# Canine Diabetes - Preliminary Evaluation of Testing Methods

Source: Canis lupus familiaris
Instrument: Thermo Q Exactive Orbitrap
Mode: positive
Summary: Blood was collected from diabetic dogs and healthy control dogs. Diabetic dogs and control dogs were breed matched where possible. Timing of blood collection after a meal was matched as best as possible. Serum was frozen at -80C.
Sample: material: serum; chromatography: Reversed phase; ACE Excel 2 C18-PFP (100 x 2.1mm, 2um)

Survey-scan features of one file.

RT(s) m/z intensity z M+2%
39 786.8235 2.5e5 - -
39 812.8303 2.4e5 - -
39 132.9871 2.4e5 - -
39 96.0419 2.3e5 - -
39 121.0370 2.0e5 - -
39 948.8050 1.9e5 - -
39 839.3390 1.8e5 - -
39 854.8121 1.8e5 - -
40 258.8993 2.1e5 - -
40 108.9486 1.7e5 - -
40 760.8206 1.2e6 - -
40 828.8077 9.5e5 - -
40 694.8310 6.2e5 - -
40 896.7961 6.1e5 - -
40 626.8430 6.0e5 - -
40 629.8604 5.3e5 - -
40 697.8485 4.7e5 - -
40 663.8551 4.6e5 - -
40 595.8670 4.5e5 - -
40 762.8175 3.7e5 - -
40 561.8732 2.5e5 - -
40 614.8167 1.2e6 - -
40 490.8683 1.1e6 - -
40 616.8139 8.6e5 - -
40 750.7925 7.8e5 - -
40 558.8558 7.0e5 - -
40 684.8013 6.2e5 - -
40 436.8573 5.0e5 - -
40 808.7516 3.3e5 - -
40 370.8679 3.1e5 - -
40 504.8450 2.6e5 - -
40 438.8542 1.7e5 - -
40 604.7879 8.0e5 - -
40 368.8704 7.2e5 - -
40 606.7856 7.1e5 - -
40 300.8833 6.6e5 - -
40 674.7730 5.9e5 - -
40 672.7759 5.8e5 - -
40 742.7598 4.9e5 - -
40 732.7322 4.5e5 - -
40 740.7631 4.0e5 - -
40 730.7356 3.2e5 - -
40 608.7840 2.1e5 - -
40 482.8366 2.0e5 - -
40 858.6779 1.9e5 - -
40 185.0417 1.9e5 - -
40 494.8161 1.8e5 - -
40 538.7982 1.2e6 - -
40 169.0944 1.2e6 1 -
40 536.8009 1.1e6 - -
40 596.7564 9.9e5 - -
40 177.0606 9.2e5 - -
40 155.0787 8.5e5 - -
40 594.7593 6.3e5 - -
40 664.7437 6.3e5 - -
40 346.8617 5.6e5 - -
40 259.0638 5.1e5 - -
40 722.7033 4.5e5 - -
40 662.7477 4.4e5 - -
40 598.7544 4.4e5 - -
40 203.2225 4.3e5 - -
40 327.0507 4.2e5 - -
40 426.8288 4.1e5 - -
40 414.8490 3.7e5 - -
40 540.7954 3.4e5 - -
40 666.7419 3.3e5 - -
40 780.6621 3.2e5 - -
40 724.6997 3.1e5 - -
40 790.6911 3.0e5 - -
40 428.8261 2.8e5 - -
40 720.7066 2.4e5 - -
40 302.8801 2.2e5 - -
40 792.6882 2.2e5 - -
41 528.7693 1.1e6 - -
41 404.8203 9.9e5 - -
41 526.7723 8.8e5 - -
41 654.7150 6.6e5 - -
41 530.7664 5.8e5 - -
41 209.0897 4.6e5 - -
41 656.7124 3.6e5 - -
41 652.7185 3.0e5 - -
41 782.6570 2.4e5 - -
41 840.6166 1.7e5 - -
41 462.7790 9.8e5 - -
41 586.7279 9.0e5 - -
41 278.8744 7.4e5 - -
41 584.7307 5.2e5 - -
41 646.6834 4.8e5 - -
41 712.6748 4.0e5 - -
41 714.6710 3.2e5 - -
41 642.6894 2.6e5 - -
41 544.7432 2.3e5 - -
41 522.7346 2.3e5 - -
41 820.5595 2.2e5 - -
41 772.6290 2.1e5 - -
41 590.7216 1.9e5 - -
41 700.6475 1.8e5 - -
41 832.5846 1.7e5 - -
41 384.7626 1.3e6 - -
41 518.7407 1.2e6 - -
41 448.7561 1.2e6 - -
41 452.7502 1.1e6 - -
41 440.7243 1.0e6 - -
41 576.6991 8.8e5 - -
41 508.7118 8.5e5 - -
41 510.7090 8.2e5 - -
41 350.8099 8.0e5 - -
41 516.7434 7.5e5 - -
41 520.7378 7.1e5 - -
41 578.6961 6.6e5 - -
41 644.6863 5.9e5 - -
41 588.7251 5.2e5 - -
41 566.6701 4.8e5 - -
41 506.7146 4.7e5 - -
41 498.6831 4.4e5 - -
41 702.6467 4.3e5 - -
41 634.6574 4.2e5 - -
41 568.6672 4.2e5 - -
41 386.7594 4.0e5 - -
41 454.7473 3.9e5 - -
41 574.7013 3.8e5 - -
41 636.6540 3.7e5 - -
41 328.8010 3.6e5 - -
41 476.7559 3.4e5 - -
41 396.7883 3.3e5 - -
41 694.6123 3.2e5 - -
41 692.6164 3.0e5 - -
41 444.7184 3.0e5 - -
41 626.6256 2.8e5 - -
41 580.6922 2.7e5 - -
41 570.6641 2.6e5 - -
41 762.5995 2.5e5 - -
41 270.8429 2.5e5 - -
41 564.6732 2.4e5 - -
41 770.6348 2.4e5 - -
41 624.6277 2.3e5 - -
41 632.6606 2.2e5 - -
41 760.6046 2.1e5 - -
41 464.7763 2.1e5 - -
41 638.6509 2.1e5 - -
41 752.5710 2.0e5 - -
41 706.6395 2.0e5 - -
41 484.7878 1.8e5 - -
41 774.6257 1.8e5 - -
41 838.6189 1.7e5 - -
41 594.6724 1.7e5 - -
41 380.7686 1.2e6 - -
41 442.7214 7.8e5 - -
41 408.7684 7.0e5 - -
41 406.7714 5.6e5 - -
41 438.7273 5.2e5 - -
41 704.6426 3.4e5 - -
41 512.7056 3.3e5 - -
41 536.7124 2.0e5 - -
41 84.9111 1.9e5 - -
41 496.6857 1.9e5 - -
41 602.7011 1.9e5 - -
41 294.8489 1.9e5 - -
41 628.6214 1.8e5 - -
41 348.8128 8.1e5 - -
41 358.8416 7.0e5 - -
41 122.9243 6.4e5 - -
41 164.9088 5.6e5 - -
41 338.7840 5.5e5 - -
41 360.8386 4.9e5 - -
41 416.8001 4.7e5 - -
41 466.7272 3.9e5 - -
41 468.7247 2.9e5 - -
41 534.7143 2.5e5 - -
41 464.7298 2.5e5 - -
41 456.6985 2.2e5 - -
41 284.0009 2.2e5 - -
41 240.8384 2.1e5 - -
41 592.6732 2.0e5 - -
42 282.8227 1.3e6 - -
42 280.8257 1.3e6 - -
42 290.8544 1.2e6 - -
42 292.8514 7.8e5 - -
42 268.0272 7.7e5 - -
42 336.0144 6.4e5 - -
42 226.8616 6.0e5 - -
42 418.7971 5.5e5 - -
42 135.9769 4.7e5 - -
42 248.8700 3.4e5 - -
42 238.8409 3.1e5 - -
42 474.7591 2.6e5 - -
42 100.9168 2.5e5 - -
42 420.7948 2.3e5 - -
42 486.7850 2.1e5 - -
42 166.9060 2.1e5 - -
42 205.0922 1.7e5 - -
42 351.9882 1.7e5 - -
42 90.9542 1.7e5 - -
42 179.0900 8.8e5 - -
42 255.9771 7.7e5 - -
42 340.7812 7.6e5 - -
42 114.8928 7.5e5 - -
42 355.0564 7.3e5 - -
42 398.7397 4.6e5 - -
42 265.0876 4.4e5 - -
42 396.7430 3.0e5 - -
42 285.9877 2.5e5 - -
42 183.1100 2.4e5 - -
42 192.9983 2.3e5 - -
42 245.9485 2.2e5 - -
42 138.0523 2.1e5 - -
42 187.9902 2.1e5 - -
42 79.9897 2.0e5 - -
42 218.0008 1.7e5 - -
42 584.6410 1.7e5 - -
42 211.1412 8.7e5 - -
42 185.9594 6.3e5 - -
42 165.9874 4.5e5 - -
42 500.6801 3.9e5 - -
42 149.9926 3.8e5 - -
42 237.9724 3.3e5 - -
42 558.6383 3.2e5 - -
42 458.6959 2.7e5 - -
42 214.8356 9.9e5 - -
42 212.8385 9.5e5 - -
42 274.7910 9.5e5 - -
42 154.8801 9.0e5 - -
42 388.7107 8.7e5 - -
42 330.7521 8.1e5 - -
42 428.6985 8.0e5 - -
42 318.7723 7.5e5 - -
42 390.7077 6.9e5 - -
42 332.7495 6.2e5 - -
42 156.8772 6.1e5 - -
42 446.6693 5.8e5 - -
42 328.7552 5.1e5 - -
42 112.0367 4.3e5 - -
42 257.9984 4.1e5 - -
42 216.8328 3.5e5 - -
42 556.6414 3.1e5 - -
42 276.7882 2.0e5 - -
42 288.7678 2.0e5 - -
42 158.8745 1.7e5 - -
42 177.0242 1.3e6 - -
42 370.7399 1.2e6 - -
42 227.9437 1.0e6 - -
42 490.6510 9.4e5 - -
42 260.8140 9.4e5 - -
42 376.7310 8.7e5 - -
42 488.6542 8.7e5 - -
42 434.6899 8.3e5 - -
42 157.0735 7.2e5 - -
42 172.0576 6.5e5 - -
42 492.6487 5.7e5 - -
42 171.0163 5.0e5 - -
42 207.9716 4.9e5 - -
42 448.6667 4.8e5 - -
42 343.8602 4.7e5 - -
42 386.7136 3.6e5 - -
42 82.0521 3.4e5 - -
42 70.0649 3.2e5 - -
42 450.6632 3.1e5 - -
42 403.8157 2.4e5 - -
42 171.9811 2.3e5 - -
42 265.9299 2.1e5 - -
42 325.8852 2.0e5 - -
42 323.8887 2.0e5 - -
42 126.1024 1.3e6 - -
42 376.9270 1.2e6 - -
42 378.9242 1.2e6 - -
42 176.1153 9.4e5 - -
42 494.8415 8.0e5 - -
42 308.9534 7.9e5 - -
42 285.9019 7.8e5 - -
42 366.9123 7.5e5 - -
42 224.1124 6.9e5 - -
42 364.9149 6.7e5 - -
42 259.0270 5.6e5 - -
42 287.8994 5.6e5 - -
42 316.9850 5.3e5 - -
42 496.8390 4.8e5 - -
42 143.1291 4.7e5 - -
42 492.8443 4.4e5 - -
42 380.9211 4.3e5 - -
42 229.9405 4.2e5 - -
42 109.0759 4.0e5 - -
42 345.8572 3.9e5 - -
42 424.8705 3.4e5 - -
42 180.0031 3.0e5 - -
42 162.1600 2.6e5 - -
42 482.8283 2.6e5 - -
42 271.0395 2.6e5 - -
42 422.8739 2.5e5 - -
42 328.9971 2.3e5 - -
42 334.9422 2.2e5 - -
42 74.0233 1.9e5 - -
42 255.0587 1.7e5 - -
42 339.9011 1.7e5 - -
42 484.8257 1.7e5 - -
43 207.0135 1.4e6 - -
43 306.9565 1.4e6 - -
43 250.9952 9.0e5 - -
43 187.0298 8.4e5 - -
43 225.0339 7.3e5 - -
43 221.9874 7.1e5 - -
43 350.0486 5.6e5 - -
43 429.0611 5.0e5 - -
43 408.0062 3.7e5 - -
43 264.9725 3.2e5 - -
43 279.9454 3.0e5 - -
43 322.9628 2.7e5 - -
43 100.0391 2.5e5 - -
43 184.1080 2.4e5 - -
43 322.9302 2.0e5 - -
43 223.9848 2.0e5 - -
43 359.0904 1.2e6 - -
43 316.0542 7.9e5 - -
43 338.0355 7.4e5 - -
43 214.0557 4.6e5 - -
43 417.0483 4.5e5 - -
43 371.1024 4.5e5 - -
43 167.0210 3.3e5 - -
43 244.0782 2.9e5 - -
43 337.1084 8.7e5 - -
43 115.0753 6.6e5 - -
43 271.0770 4.2e5 - -
43 143.1066 4.1e5 - -
43 205.0675 3.6e5 - -
43 125.0959 3.2e5 - -
43 215.0689 4.0e5 - -
43 225.1203 2.2e5 - -
43 355.1529 2.1e5 - -
43 184.0725 1.8e5 - -
43 506.0864 1.7e5 - -
43 101.0708 1.2e6 - -
43 91.0582 9.7e5 - -
43 114.5622 3.8e5 - -
43 338.1415 2.1e5 - -
43 131.0468 1.7e5 - -
44 109.0283 7.3e5 - -
44 265.0688 7.0e5 - -
44 206.1238 4.1e5 - -
44 349.1210 4.1e5 - -
44 342.1382 3.8e5 - -
44 81.0443 3.1e5 - -
44 134.0447 2.6e5 - -
44 139.1114 2.2e5 - -
44 180.0862 1.2e6 - -
44 117.0545 8.3e5 - -
44 96.0676 5.1e5 - -
44 293.1445 3.1e5 - -
44 129.0657 2.6e5 - -
44 111.0804 2.1e5 - -
44 168.0652 2.1e5 - -
44 331.1102 1.8e5 - -
44 81.0335 1.7e5 - -
44 204.0858 4.6e5 - -
44 265.0224 2.6e5 - -
44 153.0753 2.0e5 - -
44 290.0748 1.7e5 - -
44 154.0473 9.6e5 - -
44 135.0648 2.1e5 - -
45 174.0189 9.9e5 - -
45 296.0651 9.3e5 - -
45 390.1043 5.7e5 - -
45 357.1065 3.4e5 - -
45 274.0892 2.1e5 - -
45 332.1444 2.7e5 - -
45 263.0847 2.6e5 - -
45 244.1281 2.4e5 - -
45 266.1102 2.1e5 - -
45 205.1542 1.1e6 1 -
45 245.0735 8.1e5 - -
45 240.1311 7.4e5 - -
45 468.1404 5.7e5 1 -
45 177.1228 5.5e5 - -
45 252.1070 3.6e5 - -
45 184.1078 2.9e5 - -
45 446.1580 2.7e5 - -
45 154.1336 3.6e5 - -
45 334.1035 3.8e5 - -
45 102.0660 3.2e5 - -
45 312.1211 2.4e5 - -
45 302.1337 1.7e5 - -
46 220.1051 6.4e5 - -
46 263.1107 4.7e5 - -
46 353.0801 1.1e6 1 9
46 83.0215 9.1e5 - -
46 205.0239 2.3e5 - -
46 210.9675 2.0e5 - -
46 252.1334 1.9e5 - -
46 170.0420 6.3e5 - -
46 75.0440 3.6e5 - -
46 373.1795 1.1e6 1 -
46 305.1133 1.1e6 1 -
46 210.0165 8.9e5 - -
46 363.1298 6.6e5 1 -
46 331.0967 6.3e5 - -
46 74.0231 5.3e5 - -
46 122.0267 4.5e5 - -
46 144.9920 3.7e5 - -
46 358.2073 2.7e5 - -
46 375.0614 2.1e5 - -
47 315.1627 1.2e6 1 -
47 156.0418 1.1e6 - -
